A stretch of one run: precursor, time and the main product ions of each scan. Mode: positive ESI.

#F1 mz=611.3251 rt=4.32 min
tall: [611.325]
medium: [608.316 / 608.818]
short: [609.318 / 133.083 / 393.210 / 89.060 / 586.298]

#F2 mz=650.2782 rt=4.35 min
tall: [650.279]
medium: [585.129 / 271.061]
short: [560.248 / 253.192 / 271.206 / 423.077 / 415.318 / 586.135 / 254.195 / 561.254 / 145.049 / 353.094 / 163.062]

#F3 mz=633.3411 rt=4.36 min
tall: [633.337]
medium: [630.329 / 630.832]
short: [631.329 / 133.086 / 631.835 / 305.163 / 481.255 / 393.205 / 437.227 / 89.059]

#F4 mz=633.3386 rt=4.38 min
tall: [633.340]
medium: [630.328 / 630.831]
short: [133.085 / 89.061 / 631.338 / 177.109 / 349.183 / 437.246 / 625.998 / 305.160 / 631.828]

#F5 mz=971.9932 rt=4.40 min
tall: [971.990]
medium: [415.233 / 211.144 / 183.148]
short: [325.187 / 212.102 / 416.237 / 318.179 / 914.945 / 422.239 / 915.456 / 809.402 / 535.324 / 809.906]

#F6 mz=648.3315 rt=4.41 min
tall: [188.070]
medium: [183.147 / 205.098 / 212.103 / 211.143 / 159.090 / 146.058]
short: [415.233 / 189.073 / 325.190 / 129.101 / 416.240 / 422.241 / 206.101]

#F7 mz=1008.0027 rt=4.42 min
tall: [1008.002]
medium: [415.234 / 211.144]
short: [325.186 / 183.149 / 212.102 / 416.237 / 318.180 / 535.326 / 422.239 / 905.455 / 205.097 / 950.957 / 951.459]

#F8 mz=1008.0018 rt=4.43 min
tall: [1008.002 / 415.233]
medium: [211.143 / 183.148 / 212.102 / 325.186]
short: [416.238 / 535.323 / 318.180 / 950.956 / 422.242 / 905.456 / 507.332 / 951.459]

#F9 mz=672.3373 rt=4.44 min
tall: [188.070]
medium: [183.149 / 212.104 / 205.097 / 189.075 / 325.187 / 211.143 / 146.058 / 159.093]
short: [309.161 / 415.230 / 133.082 / 70.066 / 481.269]

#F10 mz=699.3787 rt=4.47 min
tall: [699.378]
medium: [696.368 / 696.870]
short: [697.371 / 133.084 / 177.112 / 393.208 / 89.063 / 349.184 / 525.289 / 437.236 / 305.161 / 481.267 / 394.203]

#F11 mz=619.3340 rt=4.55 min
tall: [540.006]
medium: [477.989 / 558.017 / 475.992 / 393.969 / 455.988]
short: [415.973 / 413.978 / 351.958 / 331.953 / 541.008 / 457.985 / 289.944 / 353.958]

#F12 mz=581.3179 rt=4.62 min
tall: [120.081]
medium: [267.149 / 217.133 / 295.143 / 227.102 / 129.101]
short: [245.129 / 268.153 / 186.124 / 516.791 / 326.170 / 121.084 / 199.107 / 169.098]

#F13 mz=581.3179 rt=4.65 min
tall: [120.080]
medium: [267.149 / 217.133 / 295.143 / 227.102 / 129.102]
short: [169.096 / 186.123 / 199.107 / 245.128 / 268.151 / 516.789 / 326.173 / 240.134]

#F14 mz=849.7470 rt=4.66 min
tall: [415.234 / 188.071 / 718.338 / 183.149 / 205.097 / 211.144]
medium: [212.103 / 605.258 / 719.342 / 416.238 / 70.066 / 159.090 / 513.749 / 534.213]

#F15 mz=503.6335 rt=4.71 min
tall: [136.075]
medium: [193.097]
short: [249.160 / 137.078 / 86.096 / 334.175 / 221.093 / 258.106 / 119.050 / 253.169 / 91.054 / 371.188 / 240.097 / 277.153]

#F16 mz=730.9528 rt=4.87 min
tall: [169.133 / 197.128]
medium: [730.953 / 615.872 / 559.329 / 616.374 / 510.803 / 231.170 / 559.829 / 672.414 / 310.211 / 672.914]
short: [511.305 / 211.143]

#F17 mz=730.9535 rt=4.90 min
tall: [169.133 / 197.128]
medium: [730.954 / 615.872 / 231.171 / 559.331 / 510.803 / 616.372 / 559.831 / 672.414]
short: [70.067 / 183.148 / 211.144 / 672.913]

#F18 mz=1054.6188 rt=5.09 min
tall: [1054.618 / 647.338]
medium: [441.304 / 292.130 / 421.171 / 136.075 / 518.296 / 227.174 / 648.341 / 181.095 / 258.107 / 956.546 / 390.236 / 231.170]

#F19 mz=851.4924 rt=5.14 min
tall: [437.203 / 169.133 / 338.135 / 231.170 / 409.208]
medium: [211.143 / 441.307 / 550.286 / 183.148 / 438.205 / 86.097 / 339.141 / 324.228]
short: [197.127]

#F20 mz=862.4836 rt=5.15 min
tall: [862.482]
short: [231.169 / 211.144 / 169.133 / 812.439 / 324.226 / 441.309 / 482.254 / 437.196 / 742.443 / 338.132 / 230.118 / 461.270 / 812.945]

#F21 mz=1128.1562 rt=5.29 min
tall: [261.159 / 1128.157 / 374.243 / 794.409]
medium: [441.307 / 665.366 / 537.304 / 421.174 / 233.165 / 795.414 / 258.108 / 136.074 / 375.245 / 292.126]

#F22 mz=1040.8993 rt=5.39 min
tall: [136.075 / 258.107 / 730.952 / 292.131 / 441.307 / 421.173]
medium: [731.454 / 169.132 / 231.170 / 197.128 / 86.098 / 310.211 / 324.225 / 649.301]

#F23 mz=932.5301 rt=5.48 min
tall: [231.170 / 914.518 / 136.075 / 169.133 / 667.845 / 801.433 / 441.307 / 197.128]
medium: [915.522 / 668.346 / 292.128 / 258.108 / 730.956 / 688.349]

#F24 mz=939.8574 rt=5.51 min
tall: [939.857]
medium: [342.185 / 231.170 / 339.203 / 183.148 / 211.143 / 229.101 / 470.245 / 541.280 / 86.097]
short: [201.103 / 441.308 / 410.239 / 104.053]

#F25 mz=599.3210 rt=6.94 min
tall: [339.290]
medium: [340.292]
short: [155.008 / 98.982 / 173.017]

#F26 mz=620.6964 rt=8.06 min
tall: [540.005]
medium: [558.016 / 477.989 / 455.987 / 393.970 / 475.993]
short: [415.970 / 541.008 / 413.977 / 331.953 / 620.697 / 457.989 / 289.944 / 373.968]

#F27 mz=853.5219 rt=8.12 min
tall: [853.510 / 309.279]
medium: [310.281]
short: [133.086 / 850.501 / 851.504 / 177.115 / 851.014 / 852.017 / 463.254 / 283.169 / 787.985]

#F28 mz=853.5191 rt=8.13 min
tall: [853.515 / 309.279]
medium: [851.009]
short: [133.086 / 850.500 / 89.061 / 310.281 / 851.507 / 377.264 / 787.472 / 177.112 / 375.201]

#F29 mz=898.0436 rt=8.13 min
tall: [898.041 / 309.278]
medium: [310.282]
short: [895.031 / 894.540 / 133.084 / 895.542 / 177.114 / 375.199 / 896.038 / 311.285 / 876.023 / 832.013]

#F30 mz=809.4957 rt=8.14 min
tall: [809.486]
medium: [309.279]
short: [806.474 / 806.978 / 310.281 / 807.480 / 133.085 / 177.112 / 807.983 / 184.074 / 331.176]

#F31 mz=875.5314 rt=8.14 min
tall: [875.526]
medium: [309.279]
short: [872.512 / 873.013 / 310.285 / 133.085 / 873.515 / 89.059 / 175.094 / 809.492 / 809.979 / 87.043]

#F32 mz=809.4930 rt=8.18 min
tall: [809.487]
medium: [309.280]
short: [806.980 / 806.472 / 310.282 / 807.478 / 133.086 / 89.062 / 807.980]

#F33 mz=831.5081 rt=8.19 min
tall: [831.500 / 309.276]
short: [828.988 / 828.490 / 310.283 / 829.496 / 133.087 / 765.962 / 830.002 / 331.174 / 177.115 / 89.061 / 375.201 / 575.504]

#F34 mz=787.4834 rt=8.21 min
tall: [787.475]
medium: [309.279]
short: [784.465 / 310.281 / 784.962 / 184.075 / 785.471 / 133.086 / 87.046 / 89.060 / 721.437]

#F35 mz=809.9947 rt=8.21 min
tall: [809.987]
medium: [309.279]
short: [806.980 / 806.483 / 807.486 / 310.283 / 133.083 / 177.112 / 807.982 / 808.465]

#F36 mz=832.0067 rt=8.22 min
tall: [832.002 / 309.278]
short: [829.500 / 310.283 / 828.487 / 828.996 / 133.085 / 177.106 / 481.266 / 765.956 / 830.001 / 765.471 / 165.168]

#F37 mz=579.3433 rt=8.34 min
tall: [579.343]

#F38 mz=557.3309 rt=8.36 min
tall: [557.329]
short: [307.263 / 554.374]

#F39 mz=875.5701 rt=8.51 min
tall: [875.569]
short: [130.248]

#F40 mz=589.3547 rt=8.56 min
tall: [589.358]
medium: [587.547]
short: [283.264]

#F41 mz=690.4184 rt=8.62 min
tall: [690.416]
short: [309.278]

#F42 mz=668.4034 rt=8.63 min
tall: [668.404]
short: [309.279 / 310.283 / 665.390 / 133.083 / 666.418 / 121.100]

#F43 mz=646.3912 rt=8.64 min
tall: [646.389]
short: [309.279 / 310.280 / 643.881 / 174.071]

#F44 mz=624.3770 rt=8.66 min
tall: [622.029]
medium: [624.376]
short: [540.006 / 477.990 / 558.018 / 393.970 / 475.995 / 455.987 / 309.278]

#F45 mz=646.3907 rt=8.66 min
tall: [646.391]
short: [309.278 / 310.281]

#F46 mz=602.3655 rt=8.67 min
tall: [602.365]
medium: [309.279]
short: [310.282 / 599.353 / 133.086 / 89.063 / 600.358 / 109.096]

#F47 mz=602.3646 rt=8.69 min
tall: [602.364]
short: [309.279 / 310.282 / 599.354 / 311.285 / 599.853 / 177.113]

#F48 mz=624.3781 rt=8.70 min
tall: [622.029]
short: [540.005 / 477.988 / 558.017 / 475.992 / 393.971]

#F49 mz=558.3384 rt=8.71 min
tall: [558.338]
short: [309.278 / 310.283 / 555.329 / 89.060 / 555.836 / 133.083 / 556.334]

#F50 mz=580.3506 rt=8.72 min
tall: [580.350]
medium: [309.279]
short: [310.275 / 89.059 / 577.840 / 93.071]

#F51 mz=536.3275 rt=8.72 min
tall: [536.324]
medium: [309.279]
short: [310.282 / 533.816 / 133.084 / 89.063 / 87.045 / 533.310 / 534.317]

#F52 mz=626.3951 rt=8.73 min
tall: [623.031]
medium: [624.033 / 626.393]
short: [541.010 / 624.380 / 624.883 / 559.011 / 622.029 / 309.279 / 479.004 / 540.008 / 477.987 / 393.970 / 475.992]

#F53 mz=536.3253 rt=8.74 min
tall: [536.324]
short: [309.279 / 310.282 / 534.319 / 533.314 / 533.813]

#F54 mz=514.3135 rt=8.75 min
tall: [514.310]
medium: [309.279]
short: [310.281 / 133.084 / 89.060 / 511.302 / 121.104 / 512.297]

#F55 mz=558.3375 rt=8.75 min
tall: [558.341 / 309.278]
short: [310.286 / 133.087 / 89.061]

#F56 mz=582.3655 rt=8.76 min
tall: [582.366]
short: [580.353 / 309.277 / 580.854 / 310.284]

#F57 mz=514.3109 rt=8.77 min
tall: [514.313]
medium: [309.280]
short: [310.281]

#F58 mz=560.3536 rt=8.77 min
tall: [560.354]
short: [309.279 / 558.347 / 558.838 / 282.280 / 310.282 / 95.086 / 557.843]

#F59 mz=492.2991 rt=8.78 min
tall: [492.298]
medium: [309.277]
short: [310.287]

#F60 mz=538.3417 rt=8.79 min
tall: [538.341]
short: [309.278 / 536.324 / 310.283 / 536.826 / 535.836]

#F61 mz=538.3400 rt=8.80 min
tall: [538.340]
short: [309.277 / 536.325 / 310.283 / 535.333 / 536.823 / 282.276]

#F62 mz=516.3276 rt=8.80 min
tall: [516.327]
medium: [309.278]
short: [310.283 / 513.322 / 514.311 / 133.084 / 89.059 / 196.082 / 135.115]

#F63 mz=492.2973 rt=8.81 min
tall: [309.278]
medium: [310.285]
short: [492.300 / 95.087]

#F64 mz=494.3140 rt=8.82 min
tall: [494.313]
medium: [309.279]
short: [491.302 / 310.285 / 491.810]

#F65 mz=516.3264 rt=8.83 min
tall: [516.329]
medium: [309.278]
short: [514.315 / 514.808]

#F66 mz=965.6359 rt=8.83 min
tall: [965.640]
short: [309.276 / 310.281 / 829.536 / 961.597 / 962.615 / 961.675]

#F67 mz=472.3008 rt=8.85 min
tall: [472.300]
medium: [309.279]
short: [310.283]

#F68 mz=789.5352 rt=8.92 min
tall: [789.535]
short: [184.071 / 310.283 / 309.279 / 786.505]

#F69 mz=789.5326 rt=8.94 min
tall: [789.532]
short: [184.072 / 786.498 / 310.276 / 603.537]

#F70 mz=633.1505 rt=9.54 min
tall: [633.151]
short: [357.070 / 223.060 / 287.006 / 373.105 / 225.055 / 285.010 / 355.066 / 299.060 / 224.065 / 283.049 / 356.068 / 358.070]

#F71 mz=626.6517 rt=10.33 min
tall: [623.035 / 624.033]
short: [190.900 / 541.009 / 625.038 / 477.984 / 622.026 / 559.018 / 284.812 / 541.999 / 540.003]

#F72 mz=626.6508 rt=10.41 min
tall: [623.032 / 624.034]
short: [190.902 / 541.010 / 393.970 / 559.016 / 625.032 / 622.033 / 542.014 / 478.991 / 477.998]

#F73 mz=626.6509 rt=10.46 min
tall: [623.034 / 624.036]
medium: [190.900 / 541.010]
short: [625.037 / 478.993 / 542.011 / 559.025 / 540.006 / 394.965 / 622.038 / 477.996 / 475.990 / 191.904]

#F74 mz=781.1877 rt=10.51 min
tall: [781.189]
short: [184.072 / 355.070 / 356.070 / 357.067 / 284.811 / 223.063 / 225.042 / 361.026 / 299.062 / 342.774 / 286.012 / 372.113]

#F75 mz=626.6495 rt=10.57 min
tall: [623.031 / 624.034]
medium: [190.903]
short: [541.014 / 625.036 / 542.000 / 622.036 / 414.973 / 353.956 / 559.017 / 457.978 / 478.989 / 477.000]

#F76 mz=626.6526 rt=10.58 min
tall: [623.032 / 624.035]
medium: [541.007 / 190.900]
short: [625.037 / 622.024 / 542.021 / 559.023 / 331.954 / 477.993 / 540.011 / 560.014 / 413.976 / 415.974]

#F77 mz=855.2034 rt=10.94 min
tall: [855.208]
short: [356.070 / 355.068 / 357.068 / 223.061 / 359.028 / 299.061 / 300.065 / 190.899 / 301.060 / 371.102 / 360.025 / 281.051 / 372.103]

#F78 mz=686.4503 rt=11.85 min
tall: [686.451]
short: [216.924 / 670.784 / 683.449 / 158.965]

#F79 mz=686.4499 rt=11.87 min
tall: [686.449]
short: [158.961 / 670.790 / 226.950 / 615.584 / 216.924 / 683.137 / 616.600 / 671.120]

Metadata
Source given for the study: food metagenome
MS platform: maXis
Extract: ethanol-water
Method: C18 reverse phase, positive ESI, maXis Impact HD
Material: food
Project: GFOP - Food - Plate1-26;28
